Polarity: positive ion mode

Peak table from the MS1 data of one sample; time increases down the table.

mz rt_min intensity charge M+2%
483.240 13.50 7.9e1 - -
506.218 13.50 3.9e1 - -
509.252 13.51 7.4e1 - -
263.225 13.51 1.8e1 - -
509.261 13.52 6.7e1 - -
302.967 13.52 5.7e1 - -
466.242 13.52 5.5e1 1 -
965.458 13.52 5.5e1 - -
541.156 13.52 4.4e1 - -
304.958 13.52 2.5e1 - -
530.344 13.52 2.5e1 - -
223.978 13.52 2.3e1 - -
464.187 13.52 2.1e1 - -
270.085 13.53 4.9e1 - -
243.877 13.53 3.1e1 - -
966.443 13.53 2.7e1 - -
142.992 13.53 2.6e1 - -
529.353 13.54 6.4e1 - -
448.228 13.54 4.4e1 - -
839.426 13.54 2.1e1 - -
241.879 13.55 1.5e1 - -
483.237 13.56 6.5e1 - -
893.407 13.56 6.0e1 - -
917.438 13.56 3.2e1 - -
464.175 13.56 2.0e1 - -
338.262 13.56 3.1e1 - -
542.151 13.56 2.3e1 - -
600.375 13.56 1.8e1 - -
889.483 13.56 1.7e1 - -
484.227 13.57 2.0e1 - -
510.255 13.57 1.8e1 - -
1021.370 13.57 1.6e1 - -
290.597 13.58 3.8e1 - -
537.149 13.58 3.2e1 - -
888.442 13.58 2.6e1 - -
474.237 13.60 2.4e1 - -
271.086 13.60 2.4e1 - -
894.414 13.61 1.9e1 - -
673.367 13.61 1.5e1 - -
154.967 13.61 1.5e1 - -
457.202 13.61 3.8e1 - -
115.970 13.61 3.0e1 - -
270.088 13.62 3.5e1 - -
511.191 13.62 1.9e1 - -
534.243 13.64 3.1e1 - -
269.961 13.64 1.6e1 - -
435.221 13.65 3.3e1 - -
101.075 13.65 2.1e1 - -
506.227 13.66 4.1e1 - -
491.131 13.66 3.8e1 - -
639.105 13.66 1.7e1 - -
245.223 13.68 2.5e1 - -
599.375 13.68 1.8e1 - -
492.246 13.68 1.6e1 - -
917.427 13.69 2.7e1 - -
277.209 13.71 2.9e1 - -
182.961 13.72 3.3e1 - -
145.954 13.72 2.3e1 - -
113.967 13.72 2.0e1 - -
633.358 13.72 1.6e1 - -
263.228 13.73 5.5e1 - -
435.234 13.73 3.2e1 - -
482.304 13.73 2.2e1 - -
333.120 13.73 2.1e1 - -
493.143 13.73 1.8e1 - -
457.205 13.74 5.0e1 - -
140.999 13.74 4.2e1 - -
158.962 13.74 2.2e1 - -
839.417 13.74 2.0e1 - -
143.961 13.76 5.1e1 - -
319.282 13.76 1.5e1 - -
290.599 13.76 1.5e1 - -
110.023 13.77 1.6e1 - -
747.368 13.78 2.9e1 1 -
563.364 13.78 2.4e1 - -
101.077 13.78 2.2e1 - -
743.425 13.78 1.6e1 - -
245.214 13.78 2.0e1 - -
141.960 13.78 1.7e1 - -
335.242 13.78 1.5e1 - -
418.217 13.79 3.6e1 - -
457.211 13.80 4.1e1 - -
115.970 13.82 2.5e1 - -
337.254 13.83 7.8e1 1 -
184.983 13.84 6.4e1 - -
140.994 13.84 5.0e1 - -
113.970 13.84 1.9e1 - -
182.965 13.85 3.3e1 - -
223.979 13.85 2.0e1 - -
165.987 13.86 1.7e1 - -
115.966 13.89 2.7e1 - -
158.965 13.89 1.8e1 - -
140.997 13.90 4.4e1 - -
182.968 13.90 3.1e1 - -
101.072 13.90 1.5e1 - -
165.990 13.91 1.8e1 - -
111.523 13.93 5.8e1 - -
186.978 13.94 3.6e1 1 -
142.995 13.94 1.8e1 - -
284.895 13.94 1.7e1 - -
243.878 13.94 3.2e1 - -
143.962 13.95 5.5e1 - -
508.303 13.95 1.8e1 - -
143.965 13.96 5.5e1 - -
182.963 13.96 3.1e1 - -
115.971 13.96 2.9e1 - -
145.957 13.96 2.2e1 - -
110.023 13.97 1.8e1 - -
633.379 13.99 4.3e1 - -
223.988 13.99 2.7e1 - -
100.016 13.99 1.7e1 - -
649.355 13.99 1.5e1 - -
617.378 14.00 4.8e1 - -
633.366 14.00 4.2e1 - -
142.988 14.00 1.7e1 - -
383.243 14.00 1.6e1 - -
599.368 14.00 6.6e1 - -
550.348 14.00 4.4e1 - -
615.363 14.00 3.7e1 - -
113.019 14.00 3.5e1 - -
616.368 14.03 3.3e1 - -
115.969 14.04 3.0e1 - -
184.985 14.05 6.3e1 - -
243.877 14.05 4.5e1 - -
338.268 14.05 2.2e1 - -
100.019 14.05 1.9e1 - -
143.962 14.05 5.3e1 - -
355.264 14.06 3.9e1 - -
182.962 14.06 3.5e1 - -
374.277 14.08 3.0e1 - -
615.376 14.08 1.8e1 - -
443.313 14.08 1.5e1 - -
101.074 14.10 2.2e1 - -
284.902 14.11 1.7e1 - -
141.985 14.12 3.6e1 - -
374.286 14.13 7.8e1 - -
353.310 14.13 3.7e1 - -
261.216 14.14 6.7e1 - -
457.200 14.14 2.9e1 - -
109.105 14.14 1.5e1 - -
333.133 14.15 6.3e1 - -
506.217 14.15 2.3e1 - -
112.521 14.16 3.2e1 - -
435.058 14.16 1.7e1 - -
600.376 14.16 4.8e1 - -
601.374 14.16 3.0e1 - -
100.015 14.16 1.5e1 - -
1045.518 14.18 6.0e1 - -
571.427 14.18 2.2e1 - -
245.874 14.18 1.7e1 - -
691.348 14.22 5.5e1 - -
708.346 14.22 5.4e1 - -
101.077 14.22 1.9e1 - -
1096.076 14.22 6.0e1 - -
273.070 14.22 6.0e1 - -
725.350 14.22 3.8e1 - -
745.415 14.22 2.1e1 - -
1145.579 14.22 1.7e1 1 -
1094.561 14.23 6.8e1 1 43
765.340 14.23 5.4e1 - -
425.267 14.23 4.0e1 1 -
701.322 14.23 3.2e1 - -
831.222 14.23 3.1e1 - -
754.438 14.23 2.3e1 - -
738.370 14.24 5.5e1 - -
768.317 14.24 4.5e1 - -
692.360 14.24 3.2e1 - -
489.322 14.24 2.8e1 - -
817.333 14.24 2.6e1 - -
801.341 14.24 1.9e1 - -
749.362 14.25 5.1e1 - -
769.325 14.25 5.0e1 - -
668.335 14.25 4.3e1 - -
112.518 14.25 2.4e1 - -
686.399 14.25 1.9e1 - -
815.317 14.26 6.5e1 1 -
243.878 14.26 2.6e1 - -
661.302 14.26 2.5e1 - -
1215.604 14.26 2.3e1 - -
868.232 14.26 1.5e1 - -
1249.546 14.27 5.8e1 1 77
335.131 14.27 4.6e1 - -
625.780 14.27 8.1e1 2 -
352.301 14.27 5.6e1 - -
269.165 14.27 4.3e1 - -
562.294 14.27 3.7e1 - -
513.368 14.27 3.5e1 - -
1193.628 14.28 6.9e1 1 31
626.276 14.28 6.7e1 - -
561.292 14.28 6.1e1 2 -
338.266 14.28 3.4e1 - -
653.242 14.28 2.3e1 - -
245.221 14.29 6.8e1 - -
730.422 14.29 4.3e1 - -
674.371 14.29 1.8e1 - -
581.359 14.30 7.9e1 - -
583.373 14.30 6.8e1 1 -
660.412 14.30 2.1e1 - -
233.142 14.30 2.0e1 - -
597.357 14.31 4.2e1 - -
